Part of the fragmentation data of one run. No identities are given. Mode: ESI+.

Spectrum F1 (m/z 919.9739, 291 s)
# +++ [25-100%]
86.0132,230.1592,299.0736,357.9120,544.0240,549.0056,632.0938,640.4171,735.2379,750.6088,774.9232,808.7571,817.1111,885.7672

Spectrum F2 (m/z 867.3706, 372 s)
# + [0-5%]
86.0980,135.0041,156.9528,224.0275,281.1715,320.8697,397.3019,449.2988,588.3488,694.7917
# ++ [5-25%]
437.1909,455.1678
# +++ [25-100%]
453.1675,454.1689

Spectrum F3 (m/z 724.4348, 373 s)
# ++ [5-25%]
124.9993,223.7627,246.8690,269.1307,283.1248,296.8809,309.1501,319.0812,365.1990,440.9240,453.1696,688.0595
# +++ [25-100%]
437.1933,438.1927

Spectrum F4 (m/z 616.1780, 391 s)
# ++ [5-25%]
104.1106,136.9480,265.1540,371.1453,374.0768,393.2589,425.1398,441.1745,446.1780,479.1033,556.9284,614.1736
# +++ [25-100%]
557.1600,616.1741

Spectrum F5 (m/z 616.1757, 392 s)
# ++ [5-25%]
142.9532,176.1033,233.1145,268.1139,321.1650,373.1312,499.1382,524.5560,555.1613,558.1641,559.1624,614.1749
# +++ [25-100%]
557.1646,616.1752

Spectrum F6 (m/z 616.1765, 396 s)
# + [0-5%]
121.0923,175.1657,275.1280,297.2303,316.9755,339.8722,429.2935,599.4566
# ++ [5-25%]
555.1632,556.1630,614.1786
# +++ [25-100%]
557.1624,558.1688,616.1763

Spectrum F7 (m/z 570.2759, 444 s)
# ++ [5-25%]
159.1070,164.9209,198.9719,222.1633,243.2784,338.1965,351.2870,371.1766,466.2365,484.2459,568.2495
# +++ [25-100%]
258.1196,465.2358,483.2433

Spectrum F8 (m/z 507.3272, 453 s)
# ++ [5-25%]
77.8723,140.0780,209.0735,212.0530,228.0949,229.1378,301.1438,321.2462,336.3195,346.2970,421.2141,422.2632,459.1869
# +++ [25-100%]
507.3253

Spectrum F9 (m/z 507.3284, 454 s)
# ++ [5-25%]
135.0081,194.9331,211.0760,301.1398,338.3119,343.2303,355.8655,367.3221,381.1846,387.2551,421.2287,449.2445,469.4458
# +++ [25-100%]
507.3271

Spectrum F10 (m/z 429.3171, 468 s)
# ++ [5-25%]
93.0780,105.0758,142.9577,161.0150,163.0975,205.0969,240.1313,243.0479,243.1595,247.1307,324.3234,343.2142,373.1497
# +++ [25-100%]
429.3164

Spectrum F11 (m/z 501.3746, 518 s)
# ++ [5-25%]
103.0485,114.0794,149.1361,163.0750,229.1529,283.2652,285.1385,359.1802,368.2366,371.1604,413.2276,413.9957,439.1392
# +++ [25-100%]
501.3733

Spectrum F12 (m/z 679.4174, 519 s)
# + [0-5%]
124.0898,184.0752,227.1592,249.1474,269.1328,287.8435,347.2668,434.2459,482.8173
# ++ [5-25%]
267.1320,323.1867,324.2111,677.3806
# +++ [25-100%]
679.4182

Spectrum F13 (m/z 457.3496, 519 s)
# ++ [5-25%]
149.1337,150.1086,177.1337,180.9130,181.1296,197.0841,205.0063,239.2364,269.0817,351.2939,365.1115,455.2849,455.3794
# +++ [25-100%]
457.3503

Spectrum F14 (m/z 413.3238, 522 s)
# ++ [5-25%]
85.0353,103.0607,116.1118,123.1219,128.9751,143.9987,184.0925,199.1519,207.1810,257.1909,265.8506,319.1950,375.2197
# +++ [25-100%]
413.3216

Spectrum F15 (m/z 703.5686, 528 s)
# ++ [5-25%]
142.9532,209.0215,283.1144,286.8324,321.2112,352.2666,358.1371,359.1347,359.2515,377.3112,378.2941,629.1725,701.3770
# +++ [25-100%]
184.0744

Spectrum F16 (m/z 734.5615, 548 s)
# ++ [5-25%]
118.0925,138.0899,140.0707,205.1171,214.2205,242.8499,250.8856,377.3048,410.3107,423.0309,427.1744,539.3270,579.7056
# +++ [25-100%]
184.0744

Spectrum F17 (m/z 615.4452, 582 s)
# ++ [5-25%]
89.0650,133.0867,260.9603,313.1657,313.2994,359.0494,375.3206,401.2710,437.2222,445.4991,517.7421,613.5501
# +++ [25-100%]
613.3475,615.4467

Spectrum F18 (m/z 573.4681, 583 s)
# ++ [5-25%]
109.0727,131.0743,166.0975,195.0987,221.1456,227.1271,287.1436,291.2439,487.2889,551.1938,571.3348
# +++ [25-100%]
143.0442,177.1132,571.4194

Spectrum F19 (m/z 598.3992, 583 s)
# ++ [5-25%]
87.0507,177.1148,188.1146,253.1083,291.1998,297.1354,299.2567,402.3830,431.1711,539.3900,540.3921
# +++ [25-100%]
537.3933,538.3989,598.3995

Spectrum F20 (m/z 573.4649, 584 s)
# ++ [5-25%]
96.8904,109.1117,113.1346,133.0359,154.0355,177.1179,188.1056,226.1209,279.1487,321.2437,334.1214,360.1944,377.2128
# +++ [25-100%]
571.4155

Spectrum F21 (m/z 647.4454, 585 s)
# ++ [5-25%]
195.1051,281.1535,534.3043,588.4790
# +++ [25-100%]
132.1020,147.1313,225.1147,234.1446,280.1525,362.1612,441.2875,586.4093,645.4379,647.4461

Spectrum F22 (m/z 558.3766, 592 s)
# ++ [5-25%]
163.1142,208.1332
# +++ [25-100%]
147.1217,165.1300,190.1239,236.1299,254.1398,255.1428,388.2448,448.2687,498.3568,500.3684,501.3719,558.3751

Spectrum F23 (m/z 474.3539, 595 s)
# ++ [5-25%]
107.0535,135.0841,251.0528,289.0588,295.0648,302.1613,343.2187,345.1327,361.1871,365.0545,417.2985,417.6519
# +++ [25-100%]
362.2271,474.3522

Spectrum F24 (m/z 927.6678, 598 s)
# ++ [5-25%]
86.1034,287.1894,409.0034,414.2669,429.1284,495.3321,535.8200,537.2796,537.5146,539.3943,607.0773,607.7092
# +++ [25-100%]
537.3929,538.3958

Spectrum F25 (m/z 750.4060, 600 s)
# ++ [5-25%]
184.0896,277.2256,359.2593,396.0032,413.2620,707.5029,709.4544,709.5399,713.3892,747.4986
# +++ [25-100%]
709.3802,710.3805,711.3818,712.3810

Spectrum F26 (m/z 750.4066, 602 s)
# ++ [5-25%]
193.1171,222.1190,230.9897,361.2751,368.1461,414.2639,549.4912,581.3270,712.7067,747.5528
# +++ [25-100%]
709.3818,710.3852,711.3802,712.3829

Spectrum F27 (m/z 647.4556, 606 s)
# ++ [5-25%]
130.0541,139.0801,200.8582,209.0794,262.2491,281.1384,291.1142,308.1899,312.9506,347.1830,538.3431,645.4922
# +++ [25-100%]
441.2917,647.4579

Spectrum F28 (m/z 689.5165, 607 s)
# ++ [5-25%]
72.1041,133.0901,188.0677,271.1109,304.1486,311.1460,389.3510,401.2228,404.1067,523.4972,525.2907,569.3020,687.4382
# +++ [25-100%]
689.5157

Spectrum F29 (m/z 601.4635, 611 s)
# ++ [5-25%]
135.1189,167.1439,175.1869,179.1236,181.0843,185.9040,233.0057,242.9806,268.9939,309.1748,373.1587,461.4391,561.4272
# +++ [25-100%]
601.4634

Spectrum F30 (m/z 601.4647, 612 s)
# ++ [5-25%]
157.1222,184.8922,204.1081,273.1665,320.2611,324.1575,333.0177,367.7944,421.2500,430.0518,437.2212,461.3577,475.3341
# +++ [25-100%]
601.4648

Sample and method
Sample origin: Mus musculus
MS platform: maXis
Study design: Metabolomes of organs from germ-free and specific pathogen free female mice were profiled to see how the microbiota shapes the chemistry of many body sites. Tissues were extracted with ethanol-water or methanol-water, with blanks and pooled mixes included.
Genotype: specific pathogen free
Method: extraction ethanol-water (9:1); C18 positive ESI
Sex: female
Health: healthy
Extract: ethanol-water (9:1)
Data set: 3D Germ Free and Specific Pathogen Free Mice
